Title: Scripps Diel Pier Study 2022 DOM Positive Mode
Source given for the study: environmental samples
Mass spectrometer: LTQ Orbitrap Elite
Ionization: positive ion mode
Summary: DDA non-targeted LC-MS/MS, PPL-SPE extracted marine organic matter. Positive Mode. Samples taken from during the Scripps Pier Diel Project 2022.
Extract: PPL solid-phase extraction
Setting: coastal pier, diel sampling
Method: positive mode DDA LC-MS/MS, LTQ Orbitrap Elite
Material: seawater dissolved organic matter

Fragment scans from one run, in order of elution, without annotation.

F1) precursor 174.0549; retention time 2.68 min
[146.060,40] / [174.055,100]

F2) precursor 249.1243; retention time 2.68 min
[231.112,100] / [249.123,91]

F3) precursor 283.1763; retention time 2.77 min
[69.899,22] / [89.060,63] / [133.086,47] / [155.057,24] / [217.216,27] / [223.144,23] / [227.107,36] / [237.124,42] / [265.123,100] / [265.156,65] / [265.236,25]

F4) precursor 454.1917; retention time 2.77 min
[124.076,39] / [149.060,33] / [185.223,34] / [205.194,43] / [214.069,33] / [247.728,35] / [266.150,34] / [289.337,33] / [339.109,46] / [382.200,35] / [389.133,35] / [393.165,39] / [393.321,36] / [394.145,60] / [435.143,86] / [435.180,100] / [435.991,32] / [437.139,38]

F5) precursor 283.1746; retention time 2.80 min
[58.020,18] / [65.029,21] / [89.059,83] / [90.125,20] / [103.106,21] / [106.939,20] / [107.070,20] / [121.849,22] / [133.086,51] / [169.175,22] / [216.757,20] / [220.938,23] / [239.084,31] / [242.765,20] / [254.790,20] / [265.125,100] / [265.156,88]

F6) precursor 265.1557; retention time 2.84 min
[219.149,1] / [233.092,1] / [233.127,1] / [247.110,1] / [247.143,22] / [265.154,100]

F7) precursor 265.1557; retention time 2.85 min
[219.149,1] / [233.129,1] / [247.110,2] / [247.143,21] / [265.154,100]

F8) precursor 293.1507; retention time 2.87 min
[233.094,1] / [233.127,1] / [243.113,1] / [247.111,1] / [247.144,1] / [248.129,1] / [261.087,1] / [261.122,4] / [265.118,1] / [265.154,1] / [275.069,1] / [275.105,2] / [275.140,8] / [276.122,1] / [293.151,100]

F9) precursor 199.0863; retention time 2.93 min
[165.069,1] / [169.064,2] / [170.059,2] / [170.956,1] / [171.080,1] / [175.053,1] / [179.048,1] / [187.054,6] / [193.064,7] / [199.086,100]

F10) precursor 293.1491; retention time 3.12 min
[233.128,1] / [247.112,1] / [247.145,1] / [248.127,1] / [249.160,1] / [261.086,1] / [261.122,6] / [275.105,1] / [275.138,9] / [276.121,1] / [293.151,100]

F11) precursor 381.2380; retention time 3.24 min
[95.085,1] / [105.069,4] / [109.101,1] / [118.049,1] / [119.085,3] / [201.163,2] / [211.148,2] / [229.158,5] / [246.184,13] / [321.143,1] / [331.130,1] / [349.139,2] / [363.119,1] / [363.156,2] / [363.193,1] / [363.230,1] / [381.241,100]

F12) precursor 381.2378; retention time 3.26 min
[95.085,1] / [105.069,4] / [109.101,1] / [118.049,1] / [119.085,3] / [187.147,1] / [201.163,3] / [211.147,2] / [229.158,5] / [246.184,13] / [349.140,1] / [363.156,1] / [363.191,1] / [363.230,1] / [381.241,100]

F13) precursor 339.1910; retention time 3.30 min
[105.070,1] / [138.055,1] / [187.111,2] / [204.138,8] / [251.139,2] / [261.125,1] / [262.109,1] / [265.118,2] / [279.101,1] / [279.135,3] / [293.150,2] / [294.134,1] / [295.167,1] / [307.095,2] / [307.131,7] / [321.111,3] / [321.147,8] / [321.183,2] / [322.131,2] / [322.167,1] / [324.167,11] / [339.195,100]

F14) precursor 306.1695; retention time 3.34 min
[96.080,1] / [228.138,1] / [256.132,2] / [260.164,1] / [274.112,1] / [274.143,5] / [288.159,6] / [306.171,100]

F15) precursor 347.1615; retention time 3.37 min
[273.123,1] / [315.101,1] / [315.133,39] / [329.113,1] / [329.150,2] / [347.161,100]

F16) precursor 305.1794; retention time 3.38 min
[99.081,24] / [243.159,19] / [245.092,87] / [245.129,31] / [263.105,20] / [273.089,40] / [273.122,66] / [277.121,31] / [277.155,21] / [287.106,46] / [287.141,100] / [290.128,30]

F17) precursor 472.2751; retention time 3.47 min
[73.095,62] / [87.043,58] / [89.059,81] / [111.043,47] / [129.065,34] / [133.085,45] / [150.826,40] / [156.047,38] / [169.967,43] / [188.885,38] / [204.833,38] / [209.931,36] / [241.124,34] / [245.186,57] / [249.928,41] / [359.273,64] / [374.433,35] / [387.166,41] / [419.135,47] / [428.841,39] / [437.141,62] / [454.197,100]

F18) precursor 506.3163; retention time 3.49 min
[58.031,34] / [76.970,33] / [134.961,35] / [152.863,42] / [185.193,37] / [205.263,32] / [230.116,37] / [255.750,33] / [305.294,36] / [329.663,34] / [368.326,33] / [382.889,36] / [461.500,37] / [488.205,100]

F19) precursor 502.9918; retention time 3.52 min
[63.942,23] / [73.031,20] / [107.031,20] / [133.151,18] / [157.084,23] / [169.905,21] / [197.833,23] / [200.953,24] / [209.796,19] / [211.779,22] / [301.767,23] / [345.130,100] / [400.900,24] / [425.175,21] / [444.177,25] / [453.162,23] / [484.202,78] / [485.205,27] / [487.769,25]

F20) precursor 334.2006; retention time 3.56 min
[316.192,1] / [334.202,100]

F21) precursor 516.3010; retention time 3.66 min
[61.960,18] / [78.905,21] / [104.919,24] / [106.856,21] / [122.060,20] / [127.032,24] / [215.981,22] / [237.021,22] / [265.318,22] / [318.391,21] / [333.004,25] / [366.776,25] / [434.051,100] / [436.053,35] / [448.672,33] / [454.147,26] / [498.188,73] / [498.230,75] / [505.539,21]

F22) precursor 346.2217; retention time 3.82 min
[345.220,1] / [346.074,4] / [346.128,6] / [346.165,26] / [346.200,100] / [346.237,46]

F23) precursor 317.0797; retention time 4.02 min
[257.128,63] / [285.122,100] / [289.120,82] / [299.101,92] / [299.138,100] / [300.122,31] / [302.041,49]

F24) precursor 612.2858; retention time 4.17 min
[53.011,72] / [142.148,82] / [159.116,86] / [187.130,89] / [288.186,100] / [434.518,84] / [538.226,85]

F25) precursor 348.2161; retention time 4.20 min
[316.189,4] / [348.217,100]

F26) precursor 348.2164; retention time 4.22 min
[316.189,3] / [348.218,100]

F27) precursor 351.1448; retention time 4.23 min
[50.895,12] / [73.065,13] / [110.964,16] / [120.850,13] / [133.950,14] / [196.039,22] / [202.129,14] / [212.044,17] / [214.083,14] / [221.196,14] / [243.940,13] / [271.270,15] / [277.157,16] / [278.129,13] / [291.100,26] / [291.135,46] / [305.153,15] / [319.128,63] / [319.165,100] / [333.146,41] / [333.182,36]

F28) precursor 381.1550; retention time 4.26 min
[81.027,14] / [97.048,16] / [99.856,16] / [101.903,16] / [108.007,16] / [131.824,14] / [161.839,15] / [211.116,16] / [235.888,18] / [275.109,16] / [279.943,15] / [307.131,24] / [317.121,28] / [321.186,39] / [349.102,34] / [349.140,67] / [349.177,100] / [356.349,15] / [363.069,15] / [363.153,28] / [363.193,55]

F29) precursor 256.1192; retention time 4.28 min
[126.046,7] / [136.031,10] / [150.046,7] / [160.031,17] / [174.047,7] / [184.030,21] / [188.025,11] / [192.065,16] / [196.030,7] / [196.097,10] / [198.047,10] / [208.030,35] / [212.025,32] / [220.030,21] / [224.091,100] / [226.041,32] / [228.104,11] / [234.031,9] / [236.025,47] / [240.020,24] / [244.031,7] / [254.038,8]

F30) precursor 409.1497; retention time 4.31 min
[74.046,16] / [84.069,15] / [90.046,15] / [91.889,13] / [104.029,14] / [135.042,15] / [152.059,16] / [173.935,14] / [255.263,14] / [265.873,13] / [331.125,13] / [335.126,31] / [335.163,17] / [349.139,100] / [349.178,21] / [377.133,89] / [377.173,83] / [391.187,43]

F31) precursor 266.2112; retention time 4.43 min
[265.095,1] / [266.015,19] / [266.078,10] / [266.107,6] / [266.155,2] / [266.175,2] / [266.189,2] / [266.211,100]

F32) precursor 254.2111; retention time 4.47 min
[84.080,1] / [158.014,1] / [172.030,1] / [182.014,2] / [196.029,1] / [254.210,100]

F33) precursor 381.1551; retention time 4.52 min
[88.062,17] / [137.140,18] / [162.094,17] / [239.103,19] / [248.175,15] / [251.870,17] / [277.019,17] / [289.117,27] / [317.117,30] / [321.146,19] / [321.181,17] / [349.098,60] / [349.141,100] / [349.176,58] / [363.156,45] / [363.233,34] / [369.982,16]

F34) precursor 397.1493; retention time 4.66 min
[91.991,52] / [135.055,58] / [147.019,53] / [182.859,59] / [188.773,51] / [196.951,46] / [217.249,55] / [217.817,49] / [362.234,52] / [367.044,100] / [380.083,55] / [380.165,95] / [384.000,59]

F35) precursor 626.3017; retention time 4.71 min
[54.989,46] / [66.963,61] / [69.944,56] / [70.025,58] / [169.158,53] / [183.214,73] / [254.141,64] / [257.866,58] / [259.774,59] / [434.794,65] / [567.429,67] / [594.264,67] / [607.224,100] / [607.370,88] / [609.555,60]

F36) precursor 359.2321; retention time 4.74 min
[107.085,3] / [121.101,1] / [122.096,2] / [133.101,3] / [135.080,8] / [136.112,2] / [146.096,1] / [149.095,3] / [160.112,2] / [161.095,5] / [164.107,4] / [176.107,2] / [178.122,2] / [196.133,3] / [205.133,19] / [223.145,2] / [286.181,1] / [312.195,3] / [323.215,1] / [341.220,4] / [342.205,4] / [359.235,100]

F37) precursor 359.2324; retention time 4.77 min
[107.085,3] / [122.096,3] / [133.100,3] / [135.080,9] / [136.112,3] / [149.096,3] / [160.112,2] / [161.095,6] / [163.123,1] / [164.106,5] / [176.107,2] / [178.123,2] / [196.132,4] / [205.133,20] / [223.145,2] / [264.160,1] / [299.103,2] / [312.196,3] / [327.135,2] / [341.221,5] / [342.205,4] / [359.236,100]

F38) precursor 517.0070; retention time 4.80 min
[80.001,29] / [102.884,32] / [109.874,29] / [122.058,34] / [146.081,50] / [154.055,31] / [214.104,32] / [222.891,37] / [230.098,32] / [253.737,34] / [347.801,31] / [438.228,33] / [467.185,43] / [467.846,32] / [484.207,100]

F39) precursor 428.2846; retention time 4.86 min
[66.957,5] / [82.095,6] / [87.044,6] / [132.068,6] / [132.077,5] / [141.859,6] / [152.039,6] / [183.944,6] / [197.246,6] / [199.075,7] / [248.863,7] / [283.991,6] / [284.772,6] / [335.418,6] / [340.117,6] / [354.193,11] / [368.159,6] / [384.135,11] / [428.280,100]

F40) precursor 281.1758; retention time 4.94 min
[222.113,1] / [250.107,1] / [263.164,10] / [264.167,2] / [264.231,1] / [281.174,100]

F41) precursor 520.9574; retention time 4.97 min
[55.940,36] / [57.916,40] / [64.897,40] / [94.102,40] / [246.056,45] / [257.046,44] / [273.116,48] / [356.153,43] / [365.171,100] / [467.036,69] / [470.541,44] / [476.241,88] / [488.200,97] / [497.684,42]

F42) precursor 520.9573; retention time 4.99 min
[55.069,32] / [61.016,30] / [88.012,33] / [93.992,35] / [222.149,33] / [280.766,33] / [301.148,36] / [316.155,36] / [345.347,33] / [365.173,100] / [483.758,35] / [488.212,39] / [492.205,36]

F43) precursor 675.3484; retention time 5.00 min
[53.069,1] / [75.038,4] / [78.029,2] / [89.033,2] / [97.052,2] / [140.018,2] / [176.106,20] / [177.112,3] / [186.142,2] / [218.092,2] / [221.233,2] / [297.911,2] / [318.829,2] / [357.428,2] / [359.109,2] / [478.774,2] / [601.345,24] / [602.348,8] / [603.356,6] / [638.802,2] / [675.347,100]

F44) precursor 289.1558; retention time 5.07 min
[126.932,2] / [201.090,2] / [228.089,4] / [229.096,8] / [229.122,3] / [231.021,3] / [233.116,5] / [241.050,3] / [242.104,5] / [255.022,2] / [257.128,54] / [261.090,5] / [261.125,4] / [265.007,3] / [266.014,3] / [271.107,3] / [271.168,7] / [273.033,4] / [277.007,5] / [279.022,20] / [287.012,4] / [289.159,100]

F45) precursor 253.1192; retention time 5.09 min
[161.070,6] / [189.065,2] / [193.097,4] / [194.104,2] / [221.092,7] / [253.118,100]

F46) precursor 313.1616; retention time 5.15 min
[176.142,1] / [243.084,1] / [253.085,1] / [253.122,1] / [285.121,1] / [313.161,100]

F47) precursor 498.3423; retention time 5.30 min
[68.049,4] / [86.059,70] / [94.064,2] / [96.080,10] / [114.091,79] / [120.076,2] / [133.040,2] / [149.130,2] / [151.074,5] / [152.038,3] / [182.940,2] / [281.735,2] / [349.235,2] / [360.327,2] / [376.755,2] / [390.280,2] / [438.261,2] / [444.309,3] / [462.319,9] / [466.200,2] / [480.335,13] / [498.345,100]

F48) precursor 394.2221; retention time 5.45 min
[91.054,18] / [105.069,8] / [120.080,17] / [135.079,9] / [137.095,9] / [139.075,11] / [150.091,51] / [158.095,18] / [176.106,14] / [223.147,13] / [240.174,12] / [251.143,10] / [268.169,78] / [269.152,12] / [286.179,39] / [304.190,27] / [358.200,51] / [358.236,10] / [362.158,8] / [376.175,9] / [376.211,100] / [383.997,18]

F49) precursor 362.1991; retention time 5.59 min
[298.200,100]

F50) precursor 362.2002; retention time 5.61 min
[298.200,100] / [319.932,32]

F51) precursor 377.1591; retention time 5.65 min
[60.991,2] / [68.976,2] / [101.048,2] / [123.044,2] / [161.982,3] / [225.225,2] / [252.023,3] / [303.135,3] / [317.116,3] / [317.146,6] / [327.026,3] / [345.143,8] / [359.235,9] / [377.163,100]

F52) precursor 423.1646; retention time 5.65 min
[79.939,2] / [87.042,2] / [136.979,2] / [145.174,2] / [150.002,2] / [159.148,4] / [181.777,2] / [189.228,2] / [193.828,2] / [196.024,2] / [236.029,2] / [257.726,2] / [283.138,2] / [329.211,2] / [349.053,2] / [349.141,2] / [350.346,2] / [363.154,4] / [391.149,5] / [405.155,4] / [423.159,100]

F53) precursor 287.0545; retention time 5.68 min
[147.091,2] / [227.070,1] / [227.105,1] / [287.055,100]

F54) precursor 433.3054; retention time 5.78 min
[55.969,1] / [67.039,1] / [110.096,1] / [122.148,1] / [133.101,1] / [150.128,1] / [156.101,2] / [170.117,7] / [188.921,1] / [194.115,1] / [196.133,2] / [203.143,2] / [205.159,1] / [222.150,1] / [260.201,1] / [333.107,1] / [360.255,1] / [398.268,1] / [415.139,1] / [415.294,22] / [416.277,1] / [433.307,100]

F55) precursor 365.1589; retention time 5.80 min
[111.872,22] / [132.855,24] / [152.842,24] / [163.942,26] / [229.085,27] / [238.784,23] / [257.115,34] / [265.832,26] / [269.116,39] / [273.125,25] / [295.056,33] / [295.135,27] / [305.116,95] / [305.150,81] / [318.153,31] / [333.148,100] / [337.112,52] / [337.145,38] / [337.181,41] / [352.662,25] / [359.999,41] / [361.002,24]

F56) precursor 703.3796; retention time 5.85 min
[57.945,1] / [61.974,1] / [143.110,1] / [190.122,21] / [207.137,1] / [220.132,8] / [236.846,1] / [248.127,17] / [269.915,1] / [296.025,2] / [307.166,2] / [354.121,1] / [395.716,1] / [410.303,1] / [439.691,1] / [533.288,3] / [550.536,1] / [551.873,1] / [583.766,1] / [615.361,25] / [635.401,1] / [703.379,100]

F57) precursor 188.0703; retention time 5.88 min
[139.054,4] / [140.062,32] / [163.054,9] / [164.062,4] / [166.040,4] / [168.057,100] / [176.062,3] / [180.056,2] / [182.072,3] / [184.051,4]

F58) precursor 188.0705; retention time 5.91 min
[139.054,5] / [140.061,32] / [163.054,9] / [164.061,4] / [166.041,5] / [168.056,100] / [176.061,3] / [182.072,3] / [184.051,4]

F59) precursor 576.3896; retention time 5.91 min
[166.122,100] / [315.952,4] / [354.964,4] / [414.989,3] / [540.351,3] / [558.366,16] / [576.384,90]

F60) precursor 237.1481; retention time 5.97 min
[236.058,4] / [236.118,1] / [237.070,100] / [237.126,10] / [237.162,1]

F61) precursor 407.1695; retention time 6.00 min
[68.923,2] / [93.882,1] / [96.953,2] / [135.984,2] / [216.052,2] / [258.075,2] / [287.883,2] / [295.049,2] / [312.885,2] / [333.147,2] / [347.159,4] / [375.153,7] / [389.164,2] / [389.209,3] / [407.168,100]

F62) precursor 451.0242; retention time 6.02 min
[50.025,100] / [50.031,35] / [60.055,23] / [68.914,19] / [99.003,31] / [150.811,21] / [156.127,20] / [166.086,24] / [197.131,47] / [218.213,20] / [220.988,19] / [235.073,23] / [257.155,22] / [271.169,38] / [274.085,27] / [299.162,47] / [302.263,20] / [306.110,33] / [353.393,18] / [409.103,21] / [418.187,24] / [433.150,30]

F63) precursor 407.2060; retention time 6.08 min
[58.033,47] / [76.014,37] / [138.169,45] / [151.970,44] / [156.177,40] / [158.882,62] / [247.059,40] / [324.698,44] / [326.198,79] / [347.158,47] / [363.141,72] / [369.830,42] / [375.160,100] / [389.108,69]
